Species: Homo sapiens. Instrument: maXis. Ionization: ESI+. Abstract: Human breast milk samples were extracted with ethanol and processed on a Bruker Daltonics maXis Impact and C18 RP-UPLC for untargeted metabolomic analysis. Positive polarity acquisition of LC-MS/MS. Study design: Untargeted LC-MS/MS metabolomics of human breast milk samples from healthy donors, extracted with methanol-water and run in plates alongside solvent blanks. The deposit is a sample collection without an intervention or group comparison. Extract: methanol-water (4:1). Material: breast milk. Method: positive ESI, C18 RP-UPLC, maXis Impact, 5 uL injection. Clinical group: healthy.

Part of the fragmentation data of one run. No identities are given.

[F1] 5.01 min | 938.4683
169.1345[21.3]
183.1486[57.5]
198.1248[16.5]
211.1430[48.2]
217.1363[18.6]
226.1183[100.0]
309.1568[16.1]
323.1729[37.6]
339.2017[17.3]
354.1776[36.2]
436.2530[24.4]
507.2224[29.9]
511.2874[24.0]
598.2999[16.0]
624.3746[28.9]
640.3773[25.0]
697.3727[22.8]
862.4752[17.7]

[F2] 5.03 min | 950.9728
110.0701[22.7]
181.0970[20.5]
183.1502[38.6]
198.1236[34.2]
211.1432[59.4]
226.1179[100.0]
323.1685[33.0]
327.1637[20.6]
342.1826[19.3]
354.1757[37.7]
436.2514[24.9]
448.2256[21.5]
453.2406[19.0]
604.3363[22.0]
624.3771[35.8]
626.3768[19.6]
697.3674[23.5]
862.4853[26.3]

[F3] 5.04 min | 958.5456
110.0704[38.2]
169.1333[19.4]
181.0973[20.6]
183.1487[37.8]
211.1448[35.0]
226.1187[100.0]
243.1434[23.6]
323.1710[40.2]
325.1849[20.7]
327.1689[20.8]
354.1743[25.2]
436.2547[29.8]
453.2420[21.5]
511.2835[29.6]
598.3038[29.5]
604.8332[20.6]
624.3753[27.8]
862.4761[22.9]

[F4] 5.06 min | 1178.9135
183.1489[14.8]
198.1222[13.4]
211.1431[19.3]
226.1180[100.0]
227.1208[10.8]
257.1235[9.8]
323.1693[17.5]
339.2028[10.0]
341.1804[61.0]
342.1832[19.7]
436.2560[36.6]
511.2857[13.8]
533.3042[11.5]
624.3663[18.1]
887.4728[12.4]
905.4847[16.2]
1059.6224[14.5]
1060.6161[9.3]

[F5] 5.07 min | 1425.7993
183.1483[34.9]
211.1430[28.4]
226.1187[100.0]
323.1703[30.8]
408.2589[20.6]
436.2533[82.5]
437.2575[16.8]
470.2413[16.4]
511.2871[33.3]
598.2991[26.2]
624.3707[29.6]
640.3804[26.1]
697.3692[19.3]
1016.0711[18.5]
1189.9087[20.1]
1190.1609[19.1]
1190.4059[26.0]
1190.6692[18.1]

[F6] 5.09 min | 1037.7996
110.0722[17.7]
183.1476[47.6]
198.1197[22.6]
211.1431[36.9]
226.1186[100.0]
245.1276[23.0]
252.1078[27.1]
323.1700[29.8]
339.2035[22.2]
354.1789[23.4]
436.2490[23.2]
453.2422[18.8]
511.2840[21.9]
598.3018[20.7]
624.3784[17.7]
640.3751[18.5]
697.3671[20.4]
862.4656[18.2]

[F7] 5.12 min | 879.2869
101.0721[17.4]
115.0854[53.0]
183.1493[36.0]
198.1254[16.8]
211.1441[16.3]
226.1186[100.0]
226.1533[24.0]
227.1210[19.9]
252.1085[18.4]
309.1564[19.7]
323.1743[18.2]
327.1684[15.7]
339.2006[17.1]
354.1754[16.3]
436.2569[25.9]
507.2239[24.3]
598.2983[20.0]
640.3748[16.8]

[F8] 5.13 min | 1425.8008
183.1501[35.9]
211.1434[31.2]
226.1190[98.7]
227.1191[16.6]
323.1707[37.9]
408.2578[28.7]
436.2560[100.0]
437.2559[32.9]
511.2896[26.6]
598.3032[26.1]
624.3702[38.4]
625.3741[20.9]
640.3769[16.4]
640.8814[16.6]
697.3718[19.4]
1059.6115[16.9]
1190.1631[18.8]
1190.4137[22.5]

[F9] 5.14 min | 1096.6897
110.0712[26.8]
183.1475[94.8]
211.1434[62.1]
212.1405[25.8]
226.1189[100.0]
227.1234[27.8]
309.1536[25.9]
323.1703[29.9]
327.1673[24.8]
354.1806[33.6]
436.2543[59.3]
470.2428[24.4]
533.3244[24.1]
598.3038[45.2]
624.3635[34.9]
640.3759[27.1]
753.4377[34.0]
862.4750[35.2]

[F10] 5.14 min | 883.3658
110.0697[22.5]
115.0895[20.3]
181.0966[17.1]
183.1479[41.5]
198.1224[25.6]
211.1439[36.6]
226.1171[100.0]
226.1510[17.2]
309.1541[18.1]
327.1716[17.7]
341.1815[24.6]
356.1877[15.3]
487.2692[15.2]
507.2221[22.0]
598.2982[23.0]
624.3766[22.9]
640.3582[15.6]
763.4391[15.8]

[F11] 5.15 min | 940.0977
115.0873[17.7]
183.1481[55.5]
198.1222[22.5]
211.1441[31.4]
226.1190[100.0]
286.1443[15.8]
323.1685[25.8]
354.1760[25.8]
413.7267[16.0]
436.2560[29.9]
507.2211[19.5]
509.3036[18.4]
511.2839[17.1]
598.3062[27.2]
624.3723[30.0]
625.3672[18.4]
640.3635[14.8]
691.3508[14.9]

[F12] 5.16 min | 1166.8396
183.1488[47.7]
211.1430[58.0]
226.1182[100.0]
226.1532[28.5]
323.1713[42.9]
327.1664[23.4]
339.2017[26.2]
354.1750[22.3]
436.2527[37.8]
470.2464[24.2]
507.2243[21.9]
511.2861[29.5]
598.2974[33.1]
624.3729[27.4]
640.3716[33.8]
697.3658[23.5]
862.4749[22.4]
1144.6493[21.4]

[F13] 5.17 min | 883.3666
129.0996[10.6]
169.1327[13.3]
183.1114[11.3]
183.1489[36.6]
198.1299[17.4]
211.1443[24.6]
217.1326[14.0]
226.1186[100.0]
227.1239[16.4]
268.1291[18.8]
327.1683[11.8]
341.1840[31.1]
354.1848[12.5]
436.2571[13.0]
437.2094[10.9]
507.2267[12.2]
519.2756[11.1]
640.3771[16.2]

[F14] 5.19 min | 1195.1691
183.1501[37.9]
211.1433[43.1]
226.1173[100.0]
268.1292[49.8]
286.1382[54.6]
323.1726[39.7]
327.1636[21.7]
354.1742[22.4]
381.2107[60.0]
399.2224[60.3]
436.2548[57.4]
470.2449[21.7]
511.2871[31.9]
598.3028[25.5]
624.3690[23.2]
1059.6246[28.8]
1143.6537[35.8]
1144.6482[22.1]

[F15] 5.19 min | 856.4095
183.1491[49.5]
198.1219[32.6]
211.1419[49.9]
217.1335[16.1]
226.1182[100.0]
226.1560[16.5]
309.1572[17.7]
323.1688[19.7]
327.1679[16.4]
354.1787[27.1]
355.1731[15.3]
448.2356[15.8]
507.2243[24.7]
631.3747[17.4]
640.3691[15.8]
697.3734[15.3]
729.3936[15.5]
753.4442[25.4]

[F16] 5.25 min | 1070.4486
169.1330[23.7]
183.1487[46.9]
198.1242[23.3]
211.1447[50.2]
226.1187[100.0]
323.1744[24.2]
327.1664[30.3]
354.1764[27.7]
436.2522[27.5]
453.2433[22.2]
470.2381[23.8]
511.2875[22.1]
533.3049[18.9]
596.3701[18.0]
598.2982[24.8]
624.3730[25.9]
640.3788[29.9]
640.8773[23.1]

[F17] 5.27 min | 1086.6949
183.1490[58.1]
211.1432[57.0]
226.1177[100.0]
268.1277[85.7]
286.1385[70.2]
323.1722[47.8]
327.1631[33.3]
354.1719[35.9]
371.2283[36.1]
381.2118[65.8]
399.2225[53.0]
436.2546[50.1]
453.2450[38.0]
511.2891[35.9]
598.2979[34.0]
624.3682[68.4]
697.3651[29.5]
1060.5870[30.6]

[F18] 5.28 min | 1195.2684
183.1506[26.5]
211.1432[37.8]
226.1191[100.0]
268.1311[55.0]
286.1411[48.9]
309.1525[22.8]
323.1703[35.4]
371.2321[25.4]
381.2083[26.3]
399.2248[40.0]
436.2529[37.0]
511.2846[36.0]
624.3776[23.9]
862.4755[23.4]
1059.6113[30.3]
1060.6243[25.6]
1061.6033[23.0]
1143.6475[28.8]

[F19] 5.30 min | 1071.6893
183.1491[18.7]
198.1225[14.9]
211.1416[52.9]
226.1192[100.0]
323.1702[29.8]
325.1824[17.2]
327.1647[17.8]
339.2038[16.7]
354.1724[18.9]
388.1610[15.5]
422.2343[16.8]
436.2553[22.5]
507.2260[24.7]
511.2927[21.2]
624.3768[29.5]
640.3792[27.6]
697.3721[16.2]
983.5668[15.1]

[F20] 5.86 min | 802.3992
152.0682[4.8]
220.0357[18.1]
264.2395[2.8]
268.0612[5.4]
335.1133[3.2]
337.2718[100.0]
337.3228[2.7]
338.2770[23.9]
339.2801[4.3]
365.1012[2.9]
448.1154[5.2]
453.2320[2.3]
466.1368[3.8]
556.3018[3.9]
586.3248[3.5]
604.3254[2.5]
713.9990[2.4]
784.4200[2.6]

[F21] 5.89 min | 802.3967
126.0553[4.0]
152.0214[4.1]
152.0694[5.4]
183.1463[4.5]
220.0354[31.1]
221.0432[5.3]
268.0533[6.1]
337.2722[100.0]
338.2805[20.4]
339.2838[7.3]
350.1445[5.8]
466.1282[7.6]
544.0511[4.1]
556.3073[11.3]
557.3038[4.9]
558.3027[3.8]
622.0268[4.4]
766.3669[4.4]

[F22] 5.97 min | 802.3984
140.0698[9.5]
152.0697[16.6]
170.0823[8.6]
188.0926[14.2]
220.0358[7.7]
250.0453[4.3]
294.0720[7.3]
337.2741[100.0]
338.2758[29.8]
339.2730[6.7]
478.2980[6.9]
538.2856[9.3]
539.2935[6.0]
556.3025[66.1]
557.3087[16.7]
568.2980[10.9]
586.3184[14.0]
604.3228[13.2]

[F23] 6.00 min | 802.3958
170.0772[7.1]
206.1026[8.8]
220.0359[10.6]
294.0730[6.6]
337.2728[100.0]
338.2773[11.2]
478.2877[8.7]
520.3035[7.1]
538.2881[15.7]
539.3147[6.2]
556.3046[51.1]
557.3124[25.8]
568.3052[6.1]
586.3170[8.0]
587.3148[8.6]
604.3278[13.0]
766.3745[6.1]
784.3806[7.3]

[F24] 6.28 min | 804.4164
122.0618[9.0]
140.0691[15.2]
152.0700[29.2]
170.0817[7.9]
220.0376[15.4]
221.0389[10.2]
250.0495[6.7]
294.0734[11.3]
339.2905[100.0]
340.2928[22.4]
350.1396[6.8]
480.3046[6.3]
540.3162[8.8]
558.3209[62.1]
559.3184[26.9]
588.3359[11.5]
606.3445[13.2]
607.3402[9.1]

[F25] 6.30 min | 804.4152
106.0648[4.5]
152.0684[7.2]
206.0966[5.5]
220.0418[10.5]
337.1014[5.0]
337.2716[5.1]
339.2885[100.0]
340.2938[30.0]
341.2995[5.0]
480.3144[6.5]
540.3066[14.5]
541.3171[9.1]
558.3196[76.7]
559.3237[22.6]
570.3171[5.7]
588.3231[19.1]
589.3328[9.1]
606.3472[11.3]

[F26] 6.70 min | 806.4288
122.0562[7.6]
122.0881[6.4]
184.0694[8.4]
185.0712[7.4]
220.0416[15.5]
294.0754[16.9]
339.2899[10.7]
341.3047[100.0]
370.4193[6.6]
542.3288[19.7]
542.3843[6.9]
545.3459[6.3]
560.3328[69.9]
561.3415[23.4]
562.3415[10.8]
572.3431[6.5]
590.3444[9.0]
608.3527[9.7]

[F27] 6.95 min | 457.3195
239.1306[10.4]
257.1432[20.8]
275.1525[100.0]
276.1555[11.4]
277.1867[5.0]
282.7497[2.0]
293.1633[38.0]
294.1626[5.7]
295.1695[2.7]
311.1691[5.4]

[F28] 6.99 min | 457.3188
180.0790[6.9]
208.9210[6.3]
212.9960[5.9]
239.1291[14.2]
257.1419[30.7]
258.1461[7.8]
275.1534[100.0]
276.1585[15.7]
277.1048[6.9]
293.1634[47.8]
294.1583[5.8]
297.0089[5.7]
307.1245[5.9]
311.1764[11.6]
320.0044[6.3]
321.0562[6.5]
332.9318[5.7]
386.3769[5.9]

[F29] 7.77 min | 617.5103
148.0081[12.9]
163.1114[13.2]
184.0736[33.8]
186.9622[13.0]
289.9497[15.8]
291.2197[18.7]
307.3127[17.1]
370.9603[15.4]
377.1400[11.9]
413.9821[14.1]
432.2161[13.8]
435.0289[12.7]
476.0010[20.3]
478.0048[17.1]
540.0045[68.8]
558.0103[28.4]
615.5838[17.7]
617.5114[100.0]

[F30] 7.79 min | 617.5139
184.0733[100.0]
189.0345[3.9]
229.2165[3.6]
256.1567[3.8]
264.2706[3.8]
272.9441[3.8]
291.2354[3.8]
311.0011[4.0]
329.2162[4.1]
331.9565[3.6]
393.9901[3.9]
415.9699[3.8]
456.0060[3.9]
457.9893[4.0]
477.9940[4.7]
540.0026[23.8]
558.0139[8.5]
617.5146[39.3]

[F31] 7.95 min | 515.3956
112.0283[31.8]
131.0008[29.4]
149.0139[14.6]
167.0223[13.8]
223.0475[76.8]
231.1439[40.4]
232.1478[12.8]
240.1449[11.4]
295.1950[13.3]
313.2074[38.8]
313.2748[11.8]
331.2158[100.0]
332.2177[14.4]
349.2299[14.2]
350.2567[56.1]
350.7649[16.8]
387.2426[37.2]
405.2509[35.8]

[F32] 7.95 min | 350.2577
109.1039[14.1]
131.0003[15.2]
149.0113[20.9]
153.0118[6.8]
167.0204[17.5]
185.0128[7.7]
221.2250[11.8]
223.0482[26.2]
239.0767[7.3]
239.2334[7.0]
257.2460[13.2]
295.1926[19.8]
313.2035[36.9]
313.2745[29.9]
314.2103[8.4]
331.2159[100.0]
332.2155[8.7]
333.2115[6.8]

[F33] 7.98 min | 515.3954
112.0283[19.1]
131.0010[13.1]
149.0105[37.1]
167.0252[23.6]
223.0483[58.0]
224.0525[18.2]
231.1425[60.4]
295.1929[17.9]
313.2043[46.2]
313.2709[14.7]
314.2770[14.1]
331.2147[92.9]
332.2176[20.9]
349.2272[22.1]
350.2582[72.7]
350.7564[35.0]
387.2407[100.0]
405.2491[27.4]

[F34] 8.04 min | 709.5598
184.0749[10.4]
185.0767[3.2]
243.1048[2.1]
353.2674[100.0]
354.2710[21.5]
355.2711[3.0]
363.2664[5.9]
363.7662[6.3]
365.1115[4.2]
377.2697[4.0]
379.2826[91.8]
380.2854[20.3]
381.2971[3.4]

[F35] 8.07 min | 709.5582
184.0727[11.8]
186.9427[3.3]
235.0856[2.5]
315.2861[2.7]
337.2121[5.6]
339.1561[2.6]
349.2068[3.9]
353.1677[3.2]
353.2659[100.0]
354.2704[19.1]
355.2642[4.2]
357.2241[2.4]
363.2557[2.9]
377.1590[2.9]
379.2813[83.3]
380.2843[20.2]
426.3354[3.8]
445.1788[2.5]

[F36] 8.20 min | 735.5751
86.0973[2.2]
140.0684[3.9]
153.0206[2.1]
162.9758[2.0]
184.0739[94.6]
185.0773[12.0]
337.2083[2.7]
379.2832[100.0]
380.2886[15.4]
382.3163[2.0]
422.3009[2.3]
423.3219[2.0]
606.5742[2.6]
617.5027[2.4]

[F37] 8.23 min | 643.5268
116.9830[6.1]
158.9973[5.7]
171.0163[5.9]
173.0776[5.7]
207.1319[5.6]
208.9747[6.6]
301.1634[7.3]
305.9570[5.7]
319.9198[5.7]
320.9567[7.0]
339.2874[8.4]
340.2372[7.5]
379.2830[7.7]
502.9921[6.1]
556.0207[6.6]
623.0485[7.0]
640.6731[6.9]
643.5324[100.0]

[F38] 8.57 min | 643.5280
184.0736[12.2]
239.2365[1.1]
276.8831[1.3]
305.2381[2.3]
337.2617[1.1]
339.2117[1.5]
339.2904[6.8]
340.2834[1.6]
341.2967[2.1]
357.2300[1.6]
361.2658[2.1]
362.2795[3.1]
366.1049[1.3]
373.2767[1.1]
575.2678[1.3]
641.4324[1.6]
641.7029[1.4]
643.5280[100.0]

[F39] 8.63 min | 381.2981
116.9850[21.0]
131.0020[37.5]
140.9870[21.3]
157.0136[18.0]
167.0406[21.0]
170.9949[48.8]
172.9971[21.5]
174.9912[70.4]
177.0193[25.6]
185.0098[72.3]
186.9945[18.0]
189.0050[100.0]
191.0028[36.5]
199.0234[40.0]
203.0204[47.0]
209.0853[20.2]
215.0369[21.9]
381.3012[40.7]

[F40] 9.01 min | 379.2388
125.0019[4.0]
162.0808[3.1]
184.0763[11.7]
223.0856[3.6]
224.0826[5.6]
224.9033[3.2]
225.0792[9.3]
251.0830[100.0]
252.0821[10.9]
253.0896[4.6]
255.1915[4.9]
264.2686[5.6]
288.1133[3.8]
308.1497[26.2]
309.1591[18.6]
309.2003[3.5]
321.1588[4.9]
379.2393[5.6]

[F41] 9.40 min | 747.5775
95.0908[4.6]
109.1005[4.5]
137.1341[4.4]
184.0741[41.6]
263.2367[6.4]
265.2523[4.6]
267.2663[5.0]
308.2935[5.2]
338.2751[4.3]
361.2744[22.7]
387.2860[10.9]
390.2719[4.2]
602.5264[6.6]
603.5344[100.0]
604.5393[73.9]
605.5488[43.1]
606.5496[11.8]
607.5515[9.2]

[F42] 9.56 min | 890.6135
121.1026[5.6]
123.1099[4.8]
234.0530[49.7]
265.2677[5.9]
266.2623[6.1]
267.9040[5.3]
284.9998[5.7]
411.0376[4.9]
518.0524[6.1]
532.5516[4.9]
603.5339[100.0]
604.5426[31.4]
605.5974[5.9]
644.3572[6.1]
754.2522[6.2]
836.5711[6.3]
837.6174[6.9]
862.4050[5.0]

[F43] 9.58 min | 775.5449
117.0896[12.9]
157.1283[11.8]
175.1324[14.9]
184.0732[100.0]
331.2070[12.7]
388.2419[12.6]
388.2927[14.6]
389.2564[11.7]
390.2846[15.9]
447.2961[34.5]
505.3354[22.1]
563.3793[27.0]
621.4210[11.1]
631.5620[20.5]
632.5665[15.2]
633.5833[25.0]
679.4634[18.9]
737.4893[13.7]

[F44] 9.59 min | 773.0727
117.0933[5.5]
120.9681[7.9]
175.1344[9.7]
184.0742[100.0]
185.0787[6.4]
215.1660[5.5]
233.1767[6.8]
313.1976[8.0]
367.2826[6.3]
387.2883[8.6]
389.2539[7.6]
447.2869[9.2]
505.3476[7.2]
563.3742[7.4]
629.5485[10.5]
631.5731[12.3]
633.5782[13.1]
679.4658[7.6]

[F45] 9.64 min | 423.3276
165.0922[2.4]
239.0812[2.5]
251.0818[100.0]
252.0849[16.9]
253.0894[2.8]
292.1400[2.0]
308.1541[5.0]
309.1592[10.1]
310.1652[2.4]
321.1581[2.5]
350.1995[11.4]
351.2022[7.7]
421.2853[9.3]

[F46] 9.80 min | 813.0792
99.0819[3.9]
117.0954[7.3]
157.1256[5.7]
175.1337[9.7]
184.0731[100.0]
185.0775[4.6]
186.1268[4.6]
208.0004[5.0]
313.2003[3.9]
389.2567[8.3]
390.2641[4.0]
447.2927[13.8]
505.3430[9.2]
563.3877[7.4]
616.4617[3.8]
621.4148[9.7]
679.4641[7.6]
737.5068[9.0]

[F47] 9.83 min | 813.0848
115.0784[5.5]
117.0878[4.9]
157.1256[4.3]
184.0718[100.0]
185.0795[4.1]
186.1244[4.7]
206.1381[4.2]
233.1737[4.5]
447.2883[18.4]
448.3075[4.2]
505.3318[6.5]
506.3359[5.0]
563.3766[11.1]
564.3841[4.5]
621.4373[5.7]
622.4306[4.4]
679.4629[17.9]
793.5356[4.6]

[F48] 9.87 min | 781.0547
87.0439[13.7]
99.0799[11.0]
117.0898[17.4]
125.0031[12.7]
157.1212[25.3]
175.1340[38.9]
184.0731[100.0]
203.1289[32.3]
233.1746[15.5]
279.1775[10.1]
359.2149[9.7]
389.3020[9.9]
417.2426[20.8]
475.2896[31.8]
533.3200[15.4]
591.3691[10.7]
649.4061[16.6]
765.4922[13.8]

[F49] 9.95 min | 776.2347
223.0621[32.6]
225.0408[17.4]
281.0537[14.5]
285.0092[18.5]
297.0853[11.8]
299.0625[59.1]
300.0651[10.0]
341.0175[17.1]
355.0690[100.0]
356.0691[29.1]
357.0699[15.8]
359.0298[50.4]
361.0266[10.2]
371.1014[25.7]
372.1037[12.9]
373.0800[11.7]
415.0355[9.9]
429.0873[16.9]

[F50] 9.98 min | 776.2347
167.0567[17.2]
223.0635[34.5]
224.0652[12.1]
225.0415[24.0]
281.0515[20.5]
285.0080[34.1]
299.0617[75.9]
303.0197[14.6]
355.0684[100.0]
356.0753[27.8]
357.0662[23.3]
359.0289[54.9]
360.0312[15.5]
371.1048[27.9]
372.1057[17.0]
373.0833[12.2]
429.0855[28.6]
430.0912[17.8]

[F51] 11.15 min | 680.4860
439.2065[13.5]
440.2074[15.1]
441.2076[5.5]
495.2668[100.0]
495.3223[7.6]
496.2655[19.4]
497.2690[5.4]
551.3268[69.2]
552.3285[18.6]
553.3336[13.5]
607.3898[49.3]
608.3890[44.1]
663.4469[35.6]
664.4623[15.5]
665.4516[6.7]

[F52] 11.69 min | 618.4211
133.0841[21.9]
135.9747[32.5]
207.9914[21.6]
211.1255[21.1]
245.9394[31.7]
269.9327[24.0]
291.2208[20.5]
291.2460[28.5]
393.9740[30.1]
415.9705[33.1]
475.9994[24.5]
478.0142[44.3]
539.9957[100.0]
558.0051[41.1]

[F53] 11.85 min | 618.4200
350.9983[22.5]
356.9555[19.9]
393.9791[29.4]
475.9990[23.0]
540.0015[100.0]
558.0065[57.3]
558.0923[28.1]
